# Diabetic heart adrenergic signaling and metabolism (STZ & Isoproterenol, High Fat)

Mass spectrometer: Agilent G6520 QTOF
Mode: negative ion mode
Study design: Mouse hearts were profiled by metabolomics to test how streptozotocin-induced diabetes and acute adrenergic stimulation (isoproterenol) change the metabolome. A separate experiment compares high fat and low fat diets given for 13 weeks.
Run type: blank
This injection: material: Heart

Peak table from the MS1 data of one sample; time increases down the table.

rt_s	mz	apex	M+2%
237	157.114	2.0e3	-
237	741.503	1.8e3	-
238	330.042	3.8e3	-
239	355.191	3.1e3	-
240	507.255	4.2e3	-
240	85.024	3.2e3	-
240	832.621	2.8e3	-
240	386.151	2.2e3	-
240	643.465	1.9e3	-
240	638.429	1.4e3	-
240	824.519	1.4e3	-
241	483.259	2.6e3	-
241	176.029	1.5e3	-
242	243.185	4.0e3	-
243	773.554	4.3e3	29
243	221.144	3.7e3	-
243	642.464	3.7e3	-
243	795.471	2.7e3	74
243	193.150	1.8e3	-
244	815.507	4.9e3	-
244	297.128	2.3e3	-
244	218.024	2.2e3	-
245	383.280	2.2e3	-
245	701.535	2.1e3	-
246	765.517	2.7e3	-
246	212.161	1.5e3	-
247	497.104	2.6e3	44
247	128.064	2.5e3	-
247	341.141	2.3e3	-
248	135.000	3.2e3	-
248	411.281	2.4e3	-
248	211.070	2.3e3	-
248	412.273	1.7e3	-
248	121.058	1.6e3	-
249	695.441	1.6e3	-
249	235.123	1.4e3	-
250	226.007	5.9e3	-
250	284.083	3.1e3	-
250	897.601	2.9e3	-
250	826.530	2.8e3	30
250	108.039	2.2e3	-
250	895.586	1.7e3	-
251	415.193	5.9e3	-
251	143.027	3.4e3	-
251	791.497	3.3e3	-
251	766.512	3.1e3	-
251	131.027	1.5e3	-
252	898.593	1.5e3	-
253	185.144	6.0e3	-
253	297.145	3.8e3	-
253	327.213	2.6e3	-
253	852.546	2.5e3	-
253	741.496	1.4e3	-
254	353.326	3.9e3	-
254	465.269	2.4e3	-
255	874.460	2.5e3	-
255	71.009	2.1e3	-
256	198.064	4.4e3	-
256	236.096	1.8e3	-
256	220.136	1.7e3	-
258	181.062	4.6e3	-
259	310.134	3.5e3	-
259	190.039	2.7e3	-
259	95.008	2.2e3	-
260	236.092	1.5e3	-
261	215.152	4.7e3	-
261	219.127	1.5e3	-
261	1037.039	1.4e3	-
262	369.102	1.9e3	-
264	222.019	3.6e3	-
264	156.055	3.0e3	-
264	246.062	2.2e3	-
264	232.025	2.0e3	-
265	283.015	3.5e3	-
265	269.201	2.9e3	-
265	174.019	2.8e3	-
265	180.049	2.0e3	-
266	249.138	5.3e3	-
266	385.166	4.2e3	-
266	180.092	4.1e3	-
266	175.102	2.8e3	-
266	146.068	2.0e3	-
267	255.120	3.5e3	-
267	209.108	2.6e3	-
267	172.969	1.8e3	-
267	313.167	1.5e3	-
267	487.291	1.4e3	-
268	59.010	5.7e3	-
268	359.207	5.0e3	-
268	141.120	1.6e3	-
269	365.326	3.5e3	-
269	285.085	3.2e3	-
269	118.069	3.0e3	-
269	611.264	2.5e3	-
269	606.386	2.4e3	-
269	139.104	2.3e3	-
269	209.106	2.2e3	-
269	361.222	2.1e3	-
269	166.068	2.1e3	-
269	1092.104	2.0e3	-
